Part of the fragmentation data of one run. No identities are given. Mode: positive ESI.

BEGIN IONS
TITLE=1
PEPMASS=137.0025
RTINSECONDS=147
77.986 31
79.022 3
86.002 29
86.953 4
86.991 100
87.994 7
95.010 76
95.998 39
97.005 6
104.014 38
116.006 12
125.011 6
END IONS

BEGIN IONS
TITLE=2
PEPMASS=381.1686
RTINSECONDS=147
79.019 27
91.056 58
115.056 32
117.078 26
129.065 32
131.086 77
141.070 34
154.080 56
155.087 34
159.086 36
165.061 36
171.082 43
171.120 37
179.085 47
197.099 80
215.109 100
243.101 42
261.114 45
END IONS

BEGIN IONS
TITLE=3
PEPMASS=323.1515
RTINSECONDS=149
79.053 33
88.950 24
115.054 24
128.062 100
129.072 62
131.086 58
141.072 44
143.086 53
159.007 35
165.074 61
166.077 43
169.104 23
171.902 32
186.930 33
199.114 37
215.107 21
219.045 22
263.032 46
END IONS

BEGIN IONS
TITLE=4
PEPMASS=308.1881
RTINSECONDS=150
74.929 75
79.021 18
107.088 17
119.085 20
128.063 17
137.921 26
142.076 23
144.098 18
145.101 17
152.946 100
153.072 22
155.934 25
159.117 98
170.955 75
188.966 100
230.961 18
248.928 18
248.972 15
END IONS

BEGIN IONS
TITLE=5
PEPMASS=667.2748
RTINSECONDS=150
103.040 10
105.067 11
144.988 10
154.982 9
163.040 42
170.958 9
171.116 10
199.117 13
227.039 17
227.078 10
313.148 10
325.093 12
325.120 9
329.150 13
345.128 100
346.098 10
346.142 10
555.269 11
END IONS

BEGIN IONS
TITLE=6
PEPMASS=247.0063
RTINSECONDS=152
90.902 14
108.914 9
125.002 8
125.975 5
140.997 13
142.974 6
143.012 29
143.985 34
153.894 17
158.978 6
159.008 100
168.917 19
168.991 32
171.905 33
186.929 57
187.002 58
189.915 13
204.938 6
END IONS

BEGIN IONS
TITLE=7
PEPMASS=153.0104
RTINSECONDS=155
78.995 28
79.021 8
88.959 5
88.992 20
90.947 8
90.981 13
97.008 100
101.011 18
104.996 7
108.989 9
110.018 10
123.010 8
127.003 5
132.061 6
139.007 8
140.983 34
141.018 29
141.987 8
END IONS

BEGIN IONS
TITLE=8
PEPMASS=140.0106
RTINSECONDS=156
78.996 70
80.992 28
88.987 12
90.989 10
97.007 100
99.004 94
104.960 31
106.958 18
107.975 11
109.992 10
110.010 46
117.015 52
120.017 15
121.981 13
122.964 10
124.967 24
125.000 13
131.999 21
END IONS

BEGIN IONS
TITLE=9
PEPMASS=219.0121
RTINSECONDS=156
72.079 4
92.974 4
99.003 6
107.014 5
108.010 5
134.980 6
137.011 8
141.000 12
143.931 13
143.984 40
144.972 5
145.976 8
147.095 5
152.987 6
155.021 6
158.950 5
159.008 100
200.997 5
END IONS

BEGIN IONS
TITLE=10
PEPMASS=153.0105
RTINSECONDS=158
78.997 61
79.025 18
90.980 29
97.009 100
101.014 50
102.012 13
104.998 30
106.971 20
108.988 22
110.020 39
118.017 35
120.946 11
123.009 29
132.013 11
137.923 20
138.969 15
140.984 25
141.017 38
END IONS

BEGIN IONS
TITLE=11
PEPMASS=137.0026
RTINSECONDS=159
77.988 24
86.003 9
86.931 5
86.992 54
87.931 6
87.999 7
88.991 4
89.999 5
95.010 79
95.092 4
95.999 100
96.999 10
100.002 4
100.984 4
104.013 22
107.003 4
116.007 16
125.011 10
END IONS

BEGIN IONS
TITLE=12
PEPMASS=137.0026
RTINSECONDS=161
76.978 11
77.002 7
77.987 40
86.001 18
86.097 6
86.992 92
87.997 21
95.010 98
95.999 100
96.994 6
99.003 6
102.951 7
104.013 55
105.010 7
107.005 6
107.988 6
108.013 14
116.006 26
END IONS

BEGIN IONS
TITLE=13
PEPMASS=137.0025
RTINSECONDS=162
71.005 3
74.013 4
76.997 8
77.987 40
78.993 4
86.003 18
86.993 95
87.997 5
95.009 100
95.979 6
95.999 73
97.005 6
104.015 39
105.017 4
108.007 6
116.006 19
118.000 3
121.964 3
END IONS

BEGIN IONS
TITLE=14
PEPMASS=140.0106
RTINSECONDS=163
78.994 14
80.988 18
88.993 21
92.976 12
93.951 16
95.035 16
96.993 22
97.008 100
99.003 49
101.994 12
110.012 27
117.016 36
119.017 30
124.965 34
124.997 15
125.974 40
131.997 23
134.959 13
END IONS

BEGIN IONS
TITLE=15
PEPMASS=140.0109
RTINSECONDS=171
70.978 20
78.999 14
80.990 58
88.990 31
89.986 15
94.973 20
96.989 30
97.008 100
98.978 12
99.006 62
106.998 25
109.940 13
110.009 45
115.018 22
117.010 25
124.963 42
124.997 10
126.114 13
END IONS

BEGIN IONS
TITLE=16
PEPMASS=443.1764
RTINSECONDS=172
79.021 66
136.103 14
141.063 14
143.084 27
154.083 30
166.079 12
169.104 100
171.118 20
181.098 21
197.098 11
199.114 12
209.093 15
218.129 18
227.104 44
240.058 11
273.100 12
281.062 11
293.109 12
END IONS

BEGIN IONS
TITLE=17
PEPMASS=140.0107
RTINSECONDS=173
78.996 37
80.993 13
88.997 34
97.008 100
99.004 21
106.957 19
111.952 22
118.995 14
119.856 23
122.968 23
123.987 16
124.947 27
END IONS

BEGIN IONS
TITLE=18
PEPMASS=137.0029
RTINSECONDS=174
76.999 9
77.987 14
80.010 10
86.003 47
86.993 80
87.062 4
87.928 4
87.995 12
90.003 7
95.010 100
95.997 58
97.005 5
102.955 8
104.013 65
105.006 4
108.017 13
116.003 9
125.011 11
END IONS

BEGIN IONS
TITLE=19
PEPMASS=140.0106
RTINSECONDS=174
79.003 28
80.994 17
86.991 17
88.992 31
92.974 6
97.006 100
99.004 47
109.974 17
110.012 34
115.022 15
119.016 17
120.014 15
124.964 48
125.976 27
END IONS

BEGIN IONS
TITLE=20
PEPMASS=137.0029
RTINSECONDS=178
74.015 6
76.999 11
77.988 32
78.979 5
78.991 7
86.001 23
86.992 69
87.927 8
87.996 10
90.073 4
91.931 4
95.010 100
95.998 98
102.952 9
104.014 40
107.001 5
116.008 9
125.011 14
END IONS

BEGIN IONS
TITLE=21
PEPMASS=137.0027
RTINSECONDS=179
76.095 4
76.997 15
77.987 27
86.001 29
86.957 3
86.992 97
87.993 9
95.009 100
95.999 98
99.006 12
99.071 4
103.992 3
104.015 65
105.015 3
107.995 3
108.012 4
116.008 17
125.012 6
END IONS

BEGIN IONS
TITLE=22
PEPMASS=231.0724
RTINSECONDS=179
70.977 28
74.928 100
91.054 16
92.952 18
105.068 21
143.084 26
152.946 48
152.989 29
153.066 16
155.086 18
159.072 23
170.956 32
171.009 25
171.072 34
171.109 18
188.966 73
192.065 33
218.129 19
END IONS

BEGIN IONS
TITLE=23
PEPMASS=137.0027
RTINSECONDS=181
74.977 4
77.986 27
78.012 6
86.002 33
86.970 4
86.992 100
87.925 4
95.009 52
95.974 4
95.998 79
97.994 9
99.008 4
104.015 50
107.987 4
116.006 15
118.002 4
125.012 8
END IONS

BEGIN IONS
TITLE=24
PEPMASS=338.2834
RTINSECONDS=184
70.064 3
80.050 4
91.061 3
116.071 7
125.108 9
142.087 11
150.031 3
153.125 3
154.137 6
166.134 5
197.976 5
208.150 3
218.984 3
226.155 39
227.152 4
228.198 3
261.085 6
338.281 100
END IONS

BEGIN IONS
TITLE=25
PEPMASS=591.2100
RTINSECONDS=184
105.073 4
119.083 3
141.058 10
143.082 4
145.103 4
147.083 3
159.119 26
160.120 5
171.112 4
173.141 5
179.072 4
183.120 3
209.133 7
227.143 4
273.149 5
467.272 4
513.287 100
514.287 33
END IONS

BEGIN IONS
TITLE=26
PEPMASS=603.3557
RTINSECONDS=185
105.069 12
117.069 8
119.086 7
131.086 12
157.101 17
159.118 100
160.122 12
161.133 18
169.101 10
171.117 8
177.090 11
185.132 7
211.148 14
215.108 10
257.155 68
258.153 7
275.163 17
293.173 14
END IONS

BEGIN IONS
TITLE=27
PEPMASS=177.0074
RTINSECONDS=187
76.997 8
86.004 31
86.998 8
87.996 6
91.054 5
95.009 100
96.007 20
97.003 16
104.015 45
105.013 8
106.010 8
108.994 7
116.007 34
117.004 11
125.013 12
126.009 5
137.007 6
147.008 11
END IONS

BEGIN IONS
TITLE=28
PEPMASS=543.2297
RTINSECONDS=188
79.019 32
129.070 8
141.071 17
155.085 17
165.071 24
166.077 25
168.096 11
169.100 19
171.079 9
181.102 100
182.102 12
183.117 16
199.081 7
199.113 18
227.107 88
228.111 10
245.119 15
287.125 9
END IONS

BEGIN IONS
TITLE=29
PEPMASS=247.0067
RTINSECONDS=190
90.903 21
108.918 9
125.000 15
125.970 13
126.915 9
140.998 28
143.012 44
143.985 33
153.894 63
158.984 10
159.008 100
168.918 51
168.991 62
171.904 51
173.900 9
186.929 75
187.003 48
189.916 20
END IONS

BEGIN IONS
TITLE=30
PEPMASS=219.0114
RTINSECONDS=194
91.053 7
92.897 8
97.006 12
99.003 8
107.960 9
121.008 10
140.997 34
143.935 19
143.986 93
145.960 7
145.982 27
158.952 24
159.007 100
161.995 7
168.949 8
190.056 8
209.029 8
219.011 26
END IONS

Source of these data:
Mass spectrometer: Maxis II HD Bruker q-TOF
Study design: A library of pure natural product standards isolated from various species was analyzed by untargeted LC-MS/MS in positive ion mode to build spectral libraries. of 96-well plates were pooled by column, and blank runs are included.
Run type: standard
Project: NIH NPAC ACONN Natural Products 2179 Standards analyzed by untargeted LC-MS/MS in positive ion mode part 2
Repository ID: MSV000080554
